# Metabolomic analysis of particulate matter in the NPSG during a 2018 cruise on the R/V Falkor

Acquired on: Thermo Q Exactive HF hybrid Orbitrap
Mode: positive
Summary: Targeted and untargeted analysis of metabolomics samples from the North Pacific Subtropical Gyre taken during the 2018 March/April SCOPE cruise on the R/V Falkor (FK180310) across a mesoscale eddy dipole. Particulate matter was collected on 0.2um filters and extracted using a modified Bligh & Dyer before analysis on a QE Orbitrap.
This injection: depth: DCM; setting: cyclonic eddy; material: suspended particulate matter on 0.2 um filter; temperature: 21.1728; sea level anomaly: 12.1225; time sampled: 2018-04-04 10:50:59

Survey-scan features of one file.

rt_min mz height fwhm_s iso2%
15.78 170.068 1.4e5 24 -
15.78 325.202 4.5e4 44 -
15.81 165.064 1.0e5 6 -
15.81 95.050 7.4e4 7 -
15.81 128.071 5.3e4 203 -
15.83 269.011 2.6e5 312 -
15.83 198.009 1.5e5 315 -
15.83 113.096 4.3e4 71 -
15.84 143.067 4.2e4 102 -
15.86 94.547 2.4e5 25 -
15.86 314.997 1.2e5 309 -
15.86 178.123 5.2e4 193 -
15.87 396.970 6.0e4 254 -
15.87 117.103 4.2e4 34 -
15.89 166.071 1.9e5 340 -
15.89 140.067 5.8e4 324 -
15.89 143.107 4.2e4 6 -
15.90 182.078 3.3e5 317 -
15.90 201.039 1.9e5 301 -
15.90 227.018 1.5e5 309 -
15.90 185.026 6.7e4 261 -
15.90 278.212 4.6e4 51 -
15.92 226.021 1.3e5 300 -
15.93 436.254 5.5e4 83 -
15.93 98.069 4.9e4 118 -
15.98 95.049 8.2e4 7 -
15.98 271.008 7.7e4 315 -
15.98 185.154 4.2e4 94 -
16.00 94.546 2.4e5 15 -
16.00 232.155 7.6e4 93 -
16.00 242.020 4.6e4 35 -
16.00 141.014 4.6e4 40 -
16.01 390.212 5.3e4 35 -
16.03 350.217 8.3e4 251 -
16.03 360.202 4.7e4 59 -
16.03 279.159 4.6e4 19 -
16.04 304.212 4.3e4 5 -
16.07 95.050 6.5e4 6 -
16.07 143.030 5.4e4 39 -
16.07 220.118 5.1e4 66 -
16.07 173.117 5.1e4 45 -
16.07 227.212 4.6e4 113 -
16.07 406.244 4.5e4 90 -
16.10 280.176 4.7e4 114 -
16.10 84.081 4.6e4 52 -
16.12 217.107 9.3e4 273 -
16.12 95.050 8.3e4 5 -
16.12 328.978 7.1e4 300 -
16.12 287.149 4.5e4 35 -
16.13 231.116 5.5e4 151 -
16.13 153.127 4.4e4 84 -
16.13 140.107 4.4e4 36 -
16.15 94.546 2.7e5 27 -
16.15 130.159 7.0e4 247 -
16.15 147.113 6.8e4 50 -
16.15 266.160 4.8e4 81 -
16.16 127.112 4.4e4 44 -
16.18 142.002 6.1e4 272 -
16.18 98.097 5.1e4 259 -
16.18 292.139 4.3e4 39 -
16.19 196.097 4.8e4 85 -
16.24 212.212 5.7e4 244 -
16.24 334.222 5.4e4 38 -
16.25 95.050 8.4e4 21 -
16.25 394.244 4.5e4 37 -
16.27 143.107 4.3e4 34 -
16.28 110.009 4.4e4 24 -
16.30 338.217 4.5e4 47 -
16.33 199.006 1.7e5 315 -
16.33 251.128 4.9e4 153 -
16.33 223.097 4.3e4 27 -
16.34 219.989 4.6e4 30 -
16.34 229.107 4.4e4 39 -
16.36 165.051 2.0e5 329 -
16.36 270.012 7.5e4 307 -
16.36 112.051 4.9e4 249 -
16.36 179.143 4.7e4 122 -
16.37 200.042 1.7e5 304 -
16.37 316.176 5.6e4 143 -
16.37 137.060 5.0e4 50 -
16.37 325.201 4.7e4 34 -
16.37 222.149 4.5e4 62 -
16.39 239.022 3.4e5 248 -
16.39 366.212 5.0e4 15 -
16.39 95.546 4.6e4 22 -
16.41 184.181 4.4e4 247 -
16.41 277.199 4.3e4 27 -
16.44 242.020 4.9e4 44 -
16.51 290.269 4.8e4 14 -
16.51 315.180 4.8e4 39 -
16.53 240.022 1.4e5 268 -
16.53 222.057 9.3e4 305 -
16.54 250.129 6.3e4 74 -
16.56 115.087 1.1e5 120 -
16.56 390.212 4.8e4 4 -
16.57 112.087 4.3e4 5 -
16.59 154.005 4.5e4 27 -
16.60 341.196 5.1e4 92 -
16.62 241.019 1.5e5 259 -
16.62 284.988 1.0e5 293 -
16.66 84.012 2.1e5 330 -
16.69 183.078 5.1e4 73 -
16.69 143.067 4.3e4 18 -
16.72 172.133 7.7e4 372 -
16.74 232.984 8.1e4 72 -
16.74 214.144 4.3e4 80 -
16.75 95.050 9.1e4 22 -
16.75 332.170 4.8e4 5 -
16.75 352.981 4.4e4 7 -
16.77 225.149 4.8e4 69 -
16.77 137.060 4.6e4 70 -
16.77 316.176 4.4e4 164 -
16.77 175.112 4.2e4 11 -
16.77 249.185 4.2e4 10 -
16.79 143.154 5.1e4 247 -
16.80 91.030 5.1e4 14 -
16.80 140.107 4.2e4 19 -
16.83 165.114 4.3e4 35 -
16.85 141.014 4.3e4 49 -
16.85 110.009 4.3e4 20 -
16.85 167.071 4.3e4 36 -
16.86 278.212 4.9e4 80 -
16.88 94.546 2.9e5 39 -
16.94 156.983 6.8e4 337 -
16.94 144.052 4.7e4 142 -
16.96 95.050 7.7e4 7 -
16.97 140.082 8.1e4 39 -
16.97 73.077 5.0e4 13 -
16.97 102.067 4.5e4 15 -
16.97 127.112 4.4e4 128 -
17.02 94.546 2.8e5 17 -
17.05 83.015 1.7e5 333 -
17.05 157.980 7.9e4 282 -
17.08 173.117 4.9e4 33 -
17.08 114.956 4.4e4 24 -
17.12 266.160 4.6e4 9 -
17.15 190.957 5.3e4 222 -
17.15 242.139 4.6e4 110 -
17.17 95.050 7.9e4 7 -
17.17 290.269 4.8e4 166 -
17.18 184.057 5.1e4 47 -
17.18 154.123 4.7e4 6 -
17.21 273.133 4.6e4 76 -
17.21 102.067 4.3e4 26 -
17.21 311.186 4.2e4 32 -
17.23 94.546 2.6e5 12 -
17.23 236.954 4.2e4 4 -
17.31 160.013 5.8e4 283 -
17.32 95.049 7.0e4 8 -
17.34 352.980 4.2e4 46 -
17.34 394.244 4.2e4 36 -
17.35 436.254 4.3e4 12 -
17.37 334.222 4.8e4 80 -
17.37 172.097 4.6e4 117 -
17.38 141.014 4.4e4 32 -
17.41 94.546 2.6e5 16 -
17.43 257.933 4.7e4 17 -
17.44 140.004 1.7e5 309 -
17.46 266.160 4.6e4 32 -
17.53 233.981 7.1e4 262 -
17.59 130.967 9.4e4 406 -
17.59 95.049 7.0e4 19 -
17.61 406.244 5.0e4 19 -
17.64 239.164 4.7e4 32 -
17.64 173.081 4.3e4 91 -
17.64 253.180 4.2e4 18 -
17.67 140.015 4.5e4 4 -
17.69 314.002 1.2e5 307 -
17.75 72.081 2.6e5 266 -
17.76 167.047 1.5e5 329 -
17.78 149.117 7.6e4 194 -
17.78 95.050 7.5e4 8 -
17.78 154.123 4.6e4 90 -
17.81 140.082 7.1e4 68 -
17.81 214.144 4.2e4 15 -
17.81 192.102 4.2e4 20 -
17.82 171.959 9.6e4 307 -
17.85 95.050 6.1e4 6 -
17.85 223.097 4.2e4 37 -
17.88 231.983 2.3e5 265 -
17.88 240.998 1.2e5 249 -
17.91 94.546 2.8e5 31 -
17.96 225.149 4.2e4 36 -
18.02 158.015 2.0e5 257 -
18.02 130.933 5.5e4 240 -
18.04 95.050 6.7e4 16 -
18.04 241.155 4.5e4 105 -
18.05 309.041 1.2e5 81 -
18.07 94.546 2.6e5 12 -
18.07 95.546 4.4e4 100 -
18.11 367.094 1.4e5 69 -
18.11 411.989 5.4e4 76 -
18.16 239.985 9.1e4 135 -
18.16 352.197 4.2e4 38 -
18.31 116.002 2.5e5 320 -
18.31 102.067 4.6e4 25 -
18.32 173.993 1.1e5 257 -
18.42 334.222 4.4e4 50 -
18.46 95.050 7.5e4 18 -
18.46 114.956 4.4e4 55 -
